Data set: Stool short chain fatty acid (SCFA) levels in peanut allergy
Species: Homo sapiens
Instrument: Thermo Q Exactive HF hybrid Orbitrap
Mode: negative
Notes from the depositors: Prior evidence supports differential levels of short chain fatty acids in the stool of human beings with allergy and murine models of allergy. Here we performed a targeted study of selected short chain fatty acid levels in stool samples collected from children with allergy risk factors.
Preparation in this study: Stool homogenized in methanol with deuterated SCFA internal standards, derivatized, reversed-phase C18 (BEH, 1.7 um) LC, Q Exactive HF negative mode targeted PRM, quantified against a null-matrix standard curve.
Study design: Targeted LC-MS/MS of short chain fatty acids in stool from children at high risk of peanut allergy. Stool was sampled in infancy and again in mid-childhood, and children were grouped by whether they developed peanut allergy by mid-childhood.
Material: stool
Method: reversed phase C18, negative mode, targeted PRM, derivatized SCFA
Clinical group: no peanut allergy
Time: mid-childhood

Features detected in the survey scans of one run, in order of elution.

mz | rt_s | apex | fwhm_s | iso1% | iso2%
217.884 | 364 | 8.0e3 | 46 | - | -
216.871 | 364 | 6.2e3 | 15 | - | -
240.994 | 365 | 9.4e3 | 4 | - | -
211.003 | 365 | 6.9e3 | 4 | - | -
223.848 | 365 | 6.3e3 | 33 | - | -
160.982 | 365 | 5.8e3 | 3 | - | -
261.134 | 365 | 1.1e4 | 26 | - | -
305.074 | 365 | 7.2e3 | 2 | - | -
231.008 | 365 | 5.6e3 | 11 | - | -
311.875 | 365 | 5.5e3 | 3 | - | -
217.013 | 366 | 7.6e3 | 54 | - | -
397.826 | 366 | 6.3e3 | 8 | - | -
171.946 | 366 | 6.1e3 | 4 | - | -
191.019 | 366 | 5.5e3 | 4 | - | -
260.004 | 366 | 5.5e3 | 5 | - | -
277.094 | 366 | 9.9e3 | 3 | - | -
152.996 | 366 | 5.8e3 | 4 | - | -
203.013 | 366 | 7.8e3 | 54 | - | -
194.855 | 366 | 7.3e3 | 54 | - | -
242.014 | 366 | 5.9e3 | 11 | - | -
170.870 | 366 | 5.6e3 | 2 | - | -
199.002 | 366 | 5.5e3 | 4 | - | -
240.871 | 366 | 5.5e3 | 2 | - | -
291.074 | 367 | 1.1e4 | 4 | - | -
206.843 | 367 | 6.4e3 | 10 | - | -
264.909 | 367 | 6.1e3 | 11 | - | -
263.856 | 367 | 6.0e3 | 12 | - | -
353.147 | 368 | 1.8e4 | 3 | - | -
236.912 | 368 | 6.9e3 | 6 | - | -
175.968 | 368 | 5.9e3 | 21 | - | -
175.924 | 368 | 5.5e3 | 6 | - | -
235.988 | 368 | 1.0e4 | 6 | - | -
207.877 | 368 | 1.0e4 | 46 | - | -
323.100 | 368 | 9.0e3 | 3 | - | -
174.997 | 368 | 1.0e4 | 13 | - | -
301.012 | 368 | 7.3e3 | 9 | - | -
443.866 | 369 | 1.1e4 | 67 | - | -
269.926 | 369 | 8.4e3 | 31 | - | -
191.019 | 369 | 6.3e3 | 3 | - | -
191.930 | 369 | 5.7e3 | 4 | - | -
221.024 | 369 | 5.6e3 | 2 | - | -
246.936 | 369 | 6.7e3 | 9 | - | -
353.857 | 370 | 7.0e3 | 3 | - | -
363.029 | 370 | 6.5e3 | 21 | - | -
211.003 | 370 | 6.0e3 | 3 | - | -
419.013 | 370 | 9.8e3 | 3 | - | -
318.875 | 370 | 5.9e3 | 18 | - | -
231.028 | 370 | 6.9e3 | 10 | - | -
184.897 | 370 | 6.4e3 | 31 | - | -
421.011 | 370 | 5.8e3 | 2 | - | -
259.036 | 371 | 1.2e4 | 2 | - | -
187.894 | 371 | 6.8e3 | 15 | - | -
287.089 | 371 | 6.5e3 | 15 | - | -
271.001 | 371 | 5.5e3 | 2 | - | -
304.917 | 371 | 1.5e4 | 43 | - | -
258.819 | 371 | 6.7e3 | 2 | - | -
208.840 | 371 | 5.5e3 | 6 | - | -
194.905 | 371 | 8.2e3 | 64 | - | -
241.102 | 371 | 1.1e4 | 3 | - | -
325.056 | 371 | 5.5e3 | 2 | - | -
353.959 | 372 | 1.9e4 | 3 | - | -
235.020 | 372 | 5.8e3 | 10 | - | -
341.906 | 372 | 6.2e3 | 14 | - | -
355.957 | 372 | 1.2e4 | 3 | - | -
320.064 | 372 | 7.9e3 | 3 | - | -
236.878 | 372 | 6.0e3 | 22 | - | -
170.870 | 372 | 5.8e3 | 4 | - | -
219.045 | 372 | 5.8e3 | 7 | - | -
174.828 | 373 | 6.6e3 | 6 | - | -
199.002 | 373 | 5.9e3 | 13 | - | -
175.018 | 373 | 5.8e3 | 12 | - | -
252.997 | 373 | 5.4e3 | 4 | - | -
216.869 | 373 | 7.1e3 | 10 | - | -
253.030 | 373 | 5.7e3 | 24 | - | -
168.835 | 373 | 2.0e4 | 41 | - | -
191.019 | 373 | 7.3e3 | 5 | - | -
160.982 | 373 | 5.5e3 | 11 | - | -
263.150 | 373 | 1.3e4 | 32 | - | -
177.865 | 373 | 7.8e3 | 51 | - | -
276.992 | 373 | 7.4e3 | 10 | - | -
363.870 | 373 | 6.5e3 | 16 | - | -
359.871 | 373 | 6.0e3 | 6 | - | -
164.835 | 373 | 5.6e3 | 6 | - | -
216.872 | 373 | 5.6e3 | 4 | - | -
227.913 | 374 | 6.5e3 | 12 | - | -
279.074 | 374 | 5.4e3 | 3 | - | -
169.050 | 374 | 6.6e3 | 11 | - | -
273.000 | 374 | 5.5e3 | 2 | - | -
172.831 | 374 | 6.2e3 | 26 | - | -
174.828 | 374 | 6.2e3 | 4 | - | -
154.990 | 374 | 6.9e3 | 15 | - | -
237.897 | 374 | 6.3e3 | 21 | - | -
290.991 | 374 | 6.1e3 | 7 | - | -
351.901 | 375 | 5.4e3 | 7 | - | -
211.003 | 375 | 8.5e3 | 5 | - | -
229.937 | 375 | 7.4e3 | 14 | - | -
197.940 | 375 | 5.6e3 | 11 | - | -
291.110 | 376 | 1.8e4 | 3 | - | -
249.964 | 376 | 7.0e3 | 22 | - | -
210.983 | 376 | 5.6e3 | 4 | - | -
235.859 | 376 | 6.7e3 | 2 | - | -
263.015 | 376 | 5.7e3 | 3 | - | -
235.991 | 376 | 2.6e4 | 10 | - | -
207.985 | 376 | 9.2e3 | 13 | - | -
218.982 | 377 | 6.7e3 | 24 | - | -
372.903 | 377 | 6.2e3 | 6 | - | -
220.988 | 377 | 6.4e3 | 3 | - | -
273.923 | 377 | 5.9e3 | 7 | - | -
353.857 | 377 | 8.6e3 | 9 | - | -
333.938 | 377 | 6.2e3 | 5 | - | -
166.942 | 377 | 5.6e3 | 2 | - | -
191.019 | 378 | 6.5e3 | 3 | - | -
290.991 | 378 | 6.0e3 | 8 | - | -
216.869 | 378 | 5.6e3 | 16 | - | -
323.100 | 378 | 2.0e4 | 3 | - | -
347.150 | 378 | 1.4e4 | 2 | - | -
397.826 | 378 | 6.0e3 | 2 | - | -
150.998 | 378 | 5.9e3 | 13 | - | -
186.933 | 378 | 5.4e3 | 7 | - | -
284.141 | 378 | 9.7e3 | 3 | - | -
247.003 | 378 | 5.7e3 | 5 | - | -
291.074 | 379 | 7.6e3 | 2 | - | -
154.898 | 379 | 6.3e3 | 24 | - | -
212.998 | 379 | 5.8e3 | 8 | - | -
259.036 | 380 | 1.8e4 | 2 | - | -
360.140 | 380 | 1.2e4 | 1 | - | -
237.907 | 380 | 6.1e3 | 30 | - | -
254.892 | 380 | 5.9e3 | 26 | - | -
227.998 | 380 | 7.6e3 | 63 | - | -
282.073 | 380 | 2.1e4 | 3 | - | -
196.941 | 380 | 6.6e3 | 25 | - | -
168.980 | 380 | 6.3e3 | 21 | - | -
250.047 | 381 | 8.7e3 | 3 | - | -
242.874 | 381 | 6.2e3 | 6 | - | -
278.078 | 381 | 8.9e3 | 4 | - | -
191.930 | 381 | 5.9e3 | 3 | - | -
242.080 | 381 | 5.4e3 | 9 | - | -
231.008 | 381 | 6.0e3 | 19 | - | -
236.912 | 381 | 5.7e3 | 9 | - | -
372.902 | 381 | 5.4e3 | 3 | - | -
337.116 | 382 | 1.0e4 | 4 | - | -
186.914 | 382 | 7.0e3 | 4 | - | -
159.938 | 382 | 6.4e3 | 25 | - | -
165.055 | 383 | 8.4e3 | 32 | - | -
191.019 | 383 | 8.2e3 | 15 | - | -
359.871 | 383 | 5.7e3 | 4 | - | -
212.997 | 383 | 5.7e3 | 7 | - | -
231.871 | 383 | 5.4e3 | 4 | - | -
154.990 | 384 | 6.7e3 | 4 | - | -
353.857 | 384 | 6.3e3 | 3 | - | -
166.943 | 384 | 5.4e3 | 3 | - | -
174.997 | 384 | 1.2e4 | 18 | - | -
377.844 | 384 | 6.0e3 | 16 | - | -
326.989 | 384 | 5.5e3 | 2 | - | -
294.986 | 385 | 8.6e3 | 59 | - | -
159.065 | 385 | 7.1e3 | 12 | - | -
296.890 | 385 | 5.9e3 | 13 | - | -
223.848 | 385 | 5.6e3 | 7 | - | -
161.002 | 385 | 5.6e3 | 16 | - | -
211.003 | 385 | 5.5e3 | 4 | - | -
327.859 | 385 | 6.3e3 | 17 | - | -
164.835 | 385 | 5.4e3 | 6 | - | -
202.928 | 385 | 6.6e3 | 22 | - | -
150.934 | 386 | 5.6e3 | 10 | - | -
196.941 | 386 | 5.6e3 | 4 | - | -
209.921 | 386 | 1.1e4 | 11 | - | -
273.923 | 386 | 5.8e3 | 14 | - | -
353.856 | 387 | 6.8e3 | 7 | - | -
237.897 | 387 | 6.3e3 | 5 | - | -
174.828 | 387 | 6.2e3 | 14 | - | -
231.028 | 387 | 5.6e3 | 13 | - | -
442.129 | 387 | 5.7e3 | 2 | - | -
323.014 | 387 | 6.0e3 | 8 | - | -
411.855 | 387 | 5.7e3 | 5 | - | -
315.028 | 387 | 5.6e3 | 5 | - | -
229.937 | 387 | 5.9e3 | 15 | - | -
410.813 | 388 | 6.8e3 | 2 | - | -
202.918 | 388 | 5.4e3 | 15 | - | -
264.063 | 388 | 2.3e4 | 4 | - | -
199.002 | 388 | 6.9e3 | 9 | - | -
345.864 | 388 | 6.1e3 | 15 | - | -
164.835 | 388 | 5.7e3 | 3 | - | -
198.885 | 388 | 5.5e3 | 3 | - | -
168.980 | 388 | 5.9e3 | 26 | - | -
263.035 | 389 | 5.7e3 | 12 | - | -
320.904 | 389 | 6.2e3 | 20 | - | -
257.919 | 389 | 6.0e3 | 10 | - | -
154.991 | 389 | 5.6e3 | 7 | - | -
319.810 | 389 | 5.6e3 | 6 | - | -
372.903 | 389 | 6.6e3 | 21 | - | -
272.921 | 389 | 6.0e3 | 22 | - | -
377.844 | 389 | 5.9e3 | 10 | - | -
259.934 | 390 | 8.0e3 | 64 | - | -
272.899 | 391 | 9.6e3 | 65 | - | -
214.048 | 391 | 8.3e3 | 65 | - | -
235.864 | 391 | 5.9e3 | 5 | - | -
154.014 | 391 | 6.0e3 | 11 | - | -
267.887 | 391 | 5.7e3 | 24 | - | -
186.933 | 391 | 5.8e3 | 3 | - | -
195.924 | 391 | 6.0e3 | 15 | - | -
159.886 | 391 | 5.6e3 | 6 | - | -
206.057 | 392 | 1.5e4 | 4 | - | -
287.089 | 392 | 5.5e3 | 9 | - | -
265.011 | 392 | 6.7e3 | 15 | - | -
179.034 | 393 | 6.7e3 | 37 | - | -
209.921 | 394 | 1.2e4 | 22 | - | -
183.007 | 394 | 5.4e3 | 5 | - | -
353.856 | 394 | 7.6e3 | 20 | - | -
166.926 | 395 | 9.3e3 | 24 | - | -
327.859 | 395 | 5.9e3 | 12 | - | -
212.998 | 395 | 5.6e3 | 2 | - | -
321.943 | 396 | 6.2e3 | 13 | - | -
182.896 | 396 | 5.6e3 | 3 | - | -
297.037 | 396 | 5.5e3 | 2 | - | -
264.859 | 396 | 6.8e3 | 6 | - | -
287.032 | 397 | 6.4e3 | 5 | - | -
205.009 | 397 | 6.0e3 | 4 | - | -
317.830 | 397 | 5.9e3 | 7 | - | -
201.802 | 397 | 5.8e3 | 5 | - | -
231.028 | 397 | 5.9e3 | 6 | - | -
249.964 | 397 | 6.9e3 | 26 | - | -
280.094 | 397 | 6.9e3 | 3 | - | -
177.040 | 398 | 7.5e3 | 7 | - | -
289.906 | 399 | 2.5e4 | 3 | - | -
291.903 | 399 | 1.9e4 | 3 | - | -
201.017 | 399 | 6.9e3 | 5 | - | -
254.892 | 399 | 5.7e3 | 6 | - | -
333.018 | 399 | 6.0e3 | 6 | - | -
310.963 | 399 | 5.9e3 | 1 | - | -
377.951 | 399 | 5.8e3 | 2 | - | -
211.046 | 399 | 1.9e4 | 3 | - | -
266.115 | 399 | 9.9e3 | 3 | - | -
301.931 | 399 | 8.3e3 | 3 | - | -
153.016 | 399 | 7.0e3 | 32 | - | -
292.909 | 399 | 6.9e3 | 31 | - | -
209.079 | 399 | 6.4e3 | 18 | - | -
359.946 | 399 | 5.7e3 | 2 | - | -
195.924 | 399 | 5.5e3 | 7 | - | -
252.099 | 400 | 1.5e4 | 3 | - | -
186.982 | 400 | 6.2e3 | 24 | - | -
269.926 | 400 | 5.8e3 | 5 | - | -
223.848 | 400 | 6.0e3 | 12 | - | -
163.039 | 400 | 5.6e3 | 2 | - | -
253.030 | 400 | 6.8e3 | 14 | - | -
184.897 | 400 | 6.5e3 | 2 | - | -
410.813 | 401 | 5.6e3 | 13 | - | -
234.052 | 401 | 1.1e4 | 3 | - | -
252.994 | 401 | 7.8e3 | 48 | - | -
369.906 | 401 | 6.3e3 | 18 | - | -
160.982 | 401 | 5.5e3 | 10 | - | -
195.024 | 401 | 7.5e3 | 39 | - | -
186.914 | 401 | 5.7e3 | 16 | - | -
218.982 | 401 | 5.7e3 | 16 | - | -
291.884 | 402 | 9.4e3 | 64 | - | -
172.831 | 402 | 6.5e3 | 6 | - | -
166.926 | 402 | 8.4e3 | 10 | - | -
219.931 | 402 | 6.4e3 | 6 | - | -
150.998 | 402 | 6.1e3 | 20 | - | -
174.998 | 403 | 1.2e4 | 16 | - | -
238.047 | 403 | 1.4e4 | 4 | - | -
287.016 | 403 | 6.7e3 | 12 | - | -
247.003 | 403 | 6.1e3 | 6 | - | -
201.802 | 403 | 6.0e3 | 3 | - | -
181.009 | 404 | 1.3e4 | 35 | - | -
320.089 | 404 | 8.9e3 | 3 | - | -
190.993 | 404 | 5.8e3 | 2 | - | -
346.124 | 404 | 2.2e4 | 1 | - | -
169.048 | 405 | 5.5e3 | 9 | - | -
313.032 | 405 | 8.4e3 | 15 | - | -
154.014 | 405 | 1.7e4 | 4 | - | -
292.130 | 405 | 9.0e3 | 3 | - | -
296.890 | 405 | 6.6e3 | 23 | - | -
229.901 | 405 | 6.3e3 | 26 | - | -
169.050 | 405 | 5.4e3 | 2 | - | -
283.001 | 406 | 5.6e3 | 12 | - | -
184.897 | 406 | 6.3e3 | 8 | - | -
410.813 | 406 | 5.7e3 | 4 | - | -
319.105 | 406 | 1.4e4 | 3 | - | -
235.993 | 406 | 8.5e3 | 8 | - | -
487.170 | 406 | 8.3e3 | 2 | - | -
249.032 | 406 | 8.0e3 | 4 | - | -
154.991 | 406 | 6.3e3 | 8 | - | -
159.938 | 406 | 5.7e3 | 5 | - | -
335.100 | 407 | 7.8e3 | 2 | - | -
304.987 | 407 | 6.0e3 | 11 | - | -
311.169 | 407 | 6.6e3 | 5 | - | -
222.911 | 407 | 6.6e3 | 7 | - | -
159.065 | 407 | 5.6e3 | 16 | - | -
166.926 | 407 | 8.5e3 | 1 | - | -
365.110 | 407 | 6.2e3 | 1 | - | -
222.899 | 408 | 7.0e3 | 62 | - | -
165.030 | 409 | 7.9e3 | 3 | - | -
230.988 | 409 | 6.6e3 | 3 | - | -
318.875 | 409 | 6.4e3 | 23 | - | -
333.938 | 409 | 6.2e3 | 16 | - | -
369.019 | 409 | 6.1e3 | 2 | - | -
175.968 | 409 | 6.1e3 | 8 | - | -
327.859 | 409 | 5.5e3 | 5 | - | -
235.989 | 409 | 2.3e4 | 27 | - | -
269.845 | 409 | 6.4e3 | 6 | - | -
297.037 | 409 | 6.0e3 | 3 | - | -
160.982 | 409 | 5.6e3 | 2 | - | -
216.992 | 409 | 6.3e3 | 3 | - | -
278.115 | 409 | 6.3e3 | 1 | - | -
208.837 | 410 | 6.6e3 | 4 | - | -
185.027 | 410 | 5.9e3 | 5 | - | -
182.977 | 410 | 6.2e3 | 20 | - | -
265.031 | 410 | 6.1e3 | 28 | - | -
217.013 | 410 | 5.9e3 | 2 | - | -
237.907 | 410 | 5.6e3 | 7 | - | -
165.018 | 411 | 1.5e4 | 8 | - | -
166.926 | 411 | 9.2e3 | 4 | - | -
181.011 | 411 | 7.4e3 | 57 | - | -
362.941 | 411 | 6.8e3 | 63 | - | -
205.009 | 411 | 6.1e3 | 11 | - | -
175.018 | 411 | 8.0e3 | 34 | - | -
177.844 | 411 | 5.4e3 | 1 | - | -
325.184 | 411 | 9.5e3 | 12 | - | -
273.000 | 411 | 7.5e3 | 4 | - | -
311.169 | 411 | 6.9e3 | 2 | - | -
273.923 | 411 | 6.2e3 | 2 | - | -
321.943 | 411 | 5.8e3 | 5 | - | -
199.002 | 411 | 9.3e3 | 14 | - | -
269.103 | 411 | 7.4e3 | 9 | - | -
237.897 | 411 | 6.6e3 | 6 | - | -
308.916 | 412 | 1.0e4 | 12 | - | -
193.050 | 412 | 9.7e3 | 10 | - | -
227.967 | 412 | 8.7e3 | 28 | - | -
210.983 | 412 | 7.2e3 | 6 | - | -
263.015 | 412 | 6.1e3 | 2 | - | -
236.759 | 412 | 1.2e4 | 3 | - | -
243.009 | 412 | 9.5e3 | 30 | - | -
212.280 | 412 | 1.7e4 | 5 | - | -
266.990 | 412 | 1.3e4 | 3 | - | -
302.991 | 412 | 1.3e4 | 12 | - | -
355.004 | 412 | 1.2e4 | 3 | - | -
234.158 | 412 | 1.2e4 | 2 | - | -
290.991 | 412 | 9.8e3 | 3 | - | -
315.833 | 412 | 9.8e3 | 5 | - | -
154.991 | 412 | 5.7e3 | 2 | - | -
328.100 | 413 | 2.1e4 | 2 | - | -
222.983 | 413 | 1.3e4 | 3 | - | -
314.998 | 413 | 1.2e4 | 2 | - | -
152.996 | 413 | 1.1e4 | 5 | - | -
345.038 | 413 | 1.1e4 | 3 | - | -
305.001 | 413 | 2.5e4 | 5 | - | -
300.902 | 413 | 1.7e4 | 18 | - | -
293.030 | 413 | 1.5e4 | 4 | - | -
251.007 | 413 | 1.4e4 | 4 | - | -
277.097 | 413 | 1.4e4 | 4 | - | -
272.981 | 413 | 1.4e4 | 13 | - | -
308.989 | 413 | 1.3e4 | 2 | - | -
197.109 | 413 | 2.5e4 | 4 | - | -
362.876 | 413 | 2.3e4 | 4 | - | -
169.091 | 413 | 2.0e4 | 2 | - | -
383.017 | 413 | 1.9e4 | 2 | - | -
313.031 | 413 | 1.8e4 | 3 | - | -
153.052 | 413 | 1.5e4 | 3 | - | -
333.018 | 413 | 1.2e4 | 3 | - | -
154.991 | 413 | 1.0e4 | 3 | - | -
250.995 | 414 | 2.4e4 | 54 | - | -
274.996 | 414 | 2.0e4 | 82 | - | -
301.120 | 414 | 1.8e4 | 5 | - | -
155.873 | 414 | 1.6e4 | 5 | - | -
321.031 | 414 | 1.5e4 | 4 | - | -
461.177 | 414 | 1.4e4 | 4 | - | -
306.997 | 414 | 1.4e4 | 5 | - | -
442.894 | 414 | 9.6e3 | 7 | - | -
155.012 | 414 | 7.5e3 | 58 | - | -
349.995 | 414 | 2.2e4 | 5 | - | -
312.996 | 414 | 2.2e4 | 6 | - | -
415.985 | 414 | 2.1e4 | 4 | - | -
252.075 | 414 | 2.0e4 | 4 | - | -
228.908 | 414 | 1.9e4 | 6 | - | -
294.953 | 414 | 1.8e4 | 6 | - | -
322.022 | 414 | 1.8e4 | 5 | - | -
396.891 | 414 | 1.6e4 | 4 | - | -
289.120 | 414 | 1.6e4 | 4 | - | -
359.103 | 414 | 1.5e4 | 4 | - | -
441.107 | 414 | 1.4e4 | 3 | - | -
207.008 | 414 | 1.4e4 | 4 | - | -
251.149 | 414 | 1.4e4 | 4 | - | -
295.028 | 414 | 9.6e3 | 5 | - | -
258.103 | 415 | 2.4e4 | 4 | - | -
235.003 | 415 | 1.6e4 | 3 | - | -
188.100 | 415 | 1.4e4 | 6 | - | -
494.002 | 415 | 1.4e4 | 3 | - | -
235.862 | 415 | 2.6e4 | 37 | - | -
477.096 | 415 | 1.9e4 | 3 | - | -
211.091 | 415 | 1.8e4 | 3 | - | -
219.008 | 415 | 1.8e4 | 8 | - | -
233.003 | 415 | 1.8e4 | 3 | - | -
166.013 | 415 | 1.2e4 | 2 | - | -
250.145 | 415 | 1.0e4 | 67 | - | -
254.990 | 415 | 2.4e4 | 7 | - | -
195.003 | 415 | 1.2e4 | 5 | - | -
174.997 | 415 | 8.9e3 | 6 | - | -
249.152 | 416 | 1.8e4 | 2 | - | -
224.999 | 416 | 2.3e4 | 63 | - | -
422.185 | 416 | 2.2e4 | 4 | - | -
